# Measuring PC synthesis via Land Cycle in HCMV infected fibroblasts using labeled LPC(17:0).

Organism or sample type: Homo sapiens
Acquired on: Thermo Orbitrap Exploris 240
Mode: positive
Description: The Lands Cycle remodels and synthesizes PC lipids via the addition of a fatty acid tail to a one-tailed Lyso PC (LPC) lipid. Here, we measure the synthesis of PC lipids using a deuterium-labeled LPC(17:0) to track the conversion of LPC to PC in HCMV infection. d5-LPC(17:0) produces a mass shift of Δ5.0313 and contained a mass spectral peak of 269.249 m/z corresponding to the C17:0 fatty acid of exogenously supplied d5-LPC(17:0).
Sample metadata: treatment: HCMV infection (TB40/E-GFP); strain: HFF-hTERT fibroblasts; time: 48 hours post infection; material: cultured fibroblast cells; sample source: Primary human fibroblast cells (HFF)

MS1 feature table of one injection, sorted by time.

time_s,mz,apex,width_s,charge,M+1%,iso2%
500,823.1581,2.1e5,7,-,-,-
500,762.6237,1.3e5,25,-,-,-
500,464.3734,7.6e4,5,-,-,-
500,642.3424,7.2e4,10,-,-,-
501,641.5458,4.9e5,6,-,-,-
501,817.6953,2.6e5,11,-,-,-
501,971.6394,2.4e5,15,-,-,-
501,601.5194,2.4e5,4,-,-,-
501,961.6107,1.4e5,12,-,-,-
501,955.6146,1.4e5,11,-,-,-
501,722.5114,1.4e5,5,-,-,-
501,868.6031,1.3e5,11,-,-,-
501,837.1701,1.2e5,3,-,-,-
501,277.1797,9.6e4,23,-,-,-
501,995.6802,9.0e4,3,-,-,-
501,869.6588,8.5e4,3,-,-,-
501,696.6131,5.8e5,5,1,49,-
501,636.5920,5.7e5,5,1,40,-
501,1215.9914,5.3e5,4,1,100,-
501,594.5819,3.6e5,4,1,49,-
501,597.5083,3.5e5,3,1,50,-
501,1000.7640,2.7e5,3,-,-,-
501,616.5632,2.6e5,4,1,49,-
501,641.5112,2.6e5,7,-,-,-
501,1022.7464,2.4e5,4,-,-,-
501,921.6461,2.3e5,13,-,-,-
501,843.6554,2.3e5,12,-,-,-
501,687.4778,1.9e5,4,-,-,-
501,426.3192,1.9e5,14,2,48,-
501,724.5268,1.3e5,12,1,67,-
501,933.6325,1.2e5,10,1,74,-
501,720.5532,1.1e5,20,-,-,-
501,818.5635,1.0e5,7,-,-,-
501,873.6394,9.5e4,11,-,-,-
502,839.6785,4.0e5,10,-,-,-
502,1244.0229,2.0e5,3,-,-,-
502,203.0855,1.9e5,11,-,-,-
502,965.6229,1.7e5,14,1,79,-
502,833.1597,1.6e5,6,-,-,-
502,371.1012,1.3e5,17,-,-,-
502,879.6719,1.3e5,7,-,-,-
502,520.4360,1.3e5,20,-,-,-
502,786.6360,1.3e5,9,-,-,-
503,828.6472,7.1e5,14,-,-,-
503,836.1663,4.0e5,8,-,-,-
503,806.6047,3.1e5,7,1,51,-
503,834.6779,2.2e5,3,-,-,-
503,972.6434,1.8e5,11,-,-,-
503,737.7124,1.2e5,4,-,-,-
503,569.3665,1.0e5,20,-,-,-
504,798.6806,5.6e5,4,1,54,-
504,820.6628,5.5e5,4,1,55,-
504,663.4956,4.6e5,5,1,48,-
504,897.6356,3.0e5,15,1,61,42
504,724.6442,2.3e5,5,1,61,-
504,669.5771,2.2e5,4,-,-,-
504,806.6496,2.2e5,6,-,-,-
504,828.5868,1.7e5,6,-,-,-
504,870.1592,1.5e5,6,-,-,-
504,882.6603,8.6e4,6,-,-,-
504,355.0699,6.9e4,45,-,-,-
505,748.6215,6.5e5,13,1,46,18
505,920.6422,3.5e5,14,-,-,-
505,890.6617,3.4e5,18,1,69,23
505,822.5978,3.3e5,8,1,66,-
505,313.2736,2.3e5,5,-,-,-
505,610.5767,1.2e5,3,-,-,-
505,988.6301,9.1e4,6,-,-,-
505,467.2211,8.3e4,34,-,-,-
505,503.3560,7.4e4,15,-,-,-
505,829.6502,3.7e5,16,1,30,-
505,721.7177,2.8e5,7,-,-,-
505,643.5824,2.2e5,6,-,-,-
505,612.5922,1.8e5,18,-,-,-
505,748.5266,1.2e5,11,-,-,-
506,586.5402,6.9e5,5,1,50,-
506,844.6644,1.4e5,11,-,-,-
506,607.4695,1.4e5,4,-,-,-
506,656.6184,1.4e5,3,-,-,-
506,747.7139,1.4e5,5,-,-,-
506,614.5712,1.1e5,5,-,-,-
506,306.2766,9.7e4,26,-,-,-
506,767.5770,8.0e4,24,-,-,-
507,551.5509,5.4e5,4,1,38,-
507,893.6233,3.8e5,14,-,-,-
507,637.5374,2.7e5,9,-,-,-
507,652.6711,2.4e5,3,-,-,-
507,846.6776,1.7e5,4,-,-,-
507,824.6967,1.3e5,5,-,-,-
507,844.5787,9.6e4,8,-,-,-
507,638.6556,9.4e4,4,-,-,-
507,610.4100,9.1e4,33,-,-,-
507,454.3737,8.4e4,30,-,-,-
507,850.5535,6.9e4,11,-,-,-
507,507.3655,6.7e4,25,-,-,-
508,380.3522,2.9e5,5,1,27,-
508,604.5938,1.6e5,5,-,-,-
508,776.6423,1.2e5,18,-,-,-
508,425.1742,1.1e5,40,-,-,-
508,869.6054,6.1e4,5,-,-,-
509,763.7280,6.7e5,5,1,55,-
509,684.5896,5.4e5,5,1,53,-
509,756.6341,2.6e5,5,1,32,-
509,749.7114,2.1e5,5,1,52,-
509,648.6288,1.4e5,3,-,-,-
509,840.7273,1.2e5,3,-,-,-
509,766.6549,9.7e4,12,-,-,-
509,846.6351,8.2e4,11,-,-,-
509,393.2911,7.3e4,6,-,-,-
509,644.5849,6.9e4,5,-,-,-
509,578.5870,1.1e5,3,-,-,-
509,619.5271,1.1e5,7,-,-,-
509,698.6653,1.1e5,4,-,-,-
509,826.6571,1.0e5,20,-,-,-
509,521.3667,5.9e4,11,-,-,-
510,596.5975,2.3e5,4,-,-,-
510,826.5695,1.8e5,6,1,49,-
510,579.5344,1.8e5,7,-,-,-
510,607.4332,1.0e5,31,-,-,-
510,221.1172,1.0e5,19,-,-,-
510,546.3595,8.1e4,11,-,-,-
510,868.6026,7.7e4,18,-,-,-
510,756.5520,7.3e4,20,-,-,-
510,640.5508,7.3e4,7,-,-,-
510,815.5621,5.3e4,8,-,-,-
511,696.6496,5.2e5,6,1,49,-
511,804.5871,4.4e5,7,1,43,-
511,1164.8334,2.2e5,5,1,83,-
511,1186.8148,1.7e5,4,-,-,-
511,861.6804,1.6e5,13,1,73,-
511,634.6129,1.5e5,4,-,-,-
511,339.2893,1.4e5,5,-,-,-
511,1368.3828,1.2e5,3,1,123,-
511,633.4850,1.0e5,4,-,-,-
512,577.5189,5.8e5,7,1,45,-
512,716.6756,2.6e5,10,1,62,-
512,632.5820,1.8e5,9,-,-,-
512,819.6559,9.3e4,11,-,-,-
512,796.6652,6.9e4,10,-,-,-
512,402.2082,6.7e4,43,-,-,-
513,773.7288,4.2e5,4,1,50,-
513,748.5270,3.0e5,6,1,45,-
513,733.7177,2.5e5,3,-,-,-
513,694.5905,2.2e5,5,-,-,-
513,673.6126,2.1e5,4,-,-,-
513,684.5686,1.5e5,3,-,-,-
513,850.6299,1.4e5,15,-,-,-
513,610.5919,1.2e5,3,-,-,-
513,469.4251,9.5e4,3,-,-,-
513,772.7327,9.5e4,3,-,-,-
513,722.5267,6.9e4,42,-,-,-
513,429.2401,5.3e4,7,-,-,-
514,823.6654,4.1e5,11,1,37,-
514,928.6387,1.3e5,4,1,65,-
514,467.2622,5.9e4,18,-,-,-
514,652.6236,8.4e4,7,-,-,-
514,822.6809,7.8e4,19,-,-,-
514,358.3679,6.7e4,21,-,-,-
515,904.6390,2.7e5,4,1,66,-
515,622.6131,2.0e5,6,1,30,-
515,808.6209,1.3e5,14,-,-,-
515,630.5793,7.6e4,3,-,-,-
515,489.4152,6.2e4,7,-,-,-
516,590.5869,2.3e5,4,-,-,-
516,666.6393,2.3e5,4,1,60,-
516,773.6521,1.7e5,5,1,41,-
516,608.5975,1.3e5,3,-,-,-
516,926.6204,1.1e5,4,-,-,-
516,618.5454,8.4e4,3,-,-,-
516,866.7431,7.6e4,4,-,-,-
517,913.8164,5.6e5,4,1,74,-
517,758.6051,4.9e5,7,1,57,-
517,632.6337,3.4e5,4,1,48,-
517,878.6849,3.1e5,3,1,58,-
517,850.6519,2.6e5,4,1,58,-
517,849.6806,2.1e5,14,1,40,-
517,902.6653,1.8e5,4,1,41,-
517,774.5423,1.7e5,6,1,53,-
517,782.6496,1.6e5,6,1,62,-
517,686.5711,1.2e5,3,-,-,-
517,781.5907,1.2e5,6,-,-,-
517,765.6427,1.2e5,29,-,-,-
517,848.6130,9.0e4,11,-,-,-
517,802.5692,8.6e4,7,-,-,-
517,605.5503,5.4e4,16,-,-,-
518,638.5716,6.2e5,7,1,41,-
518,722.6652,3.1e5,7,1,47,-
518,742.6915,2.6e5,9,1,41,-
518,854.6619,2.5e5,20,1,54,-
518,848.6516,1.9e5,20,1,61,-
518,663.5533,1.9e5,5,1,50,-
518,860.6745,1.4e5,4,-,-,-
518,856.7029,9.7e4,3,-,-,-
518,804.6928,8.6e4,7,-,-,-
518,874.6881,6.7e4,7,-,-,-
518,802.6584,5.8e4,7,-,-,-
518,858.5228,5.2e4,7,-,-,-
518,643.5269,4.6e5,7,1,45,-
518,920.6712,9.6e4,4,-,-,-
518,793.6737,6.7e4,13,-,-,-
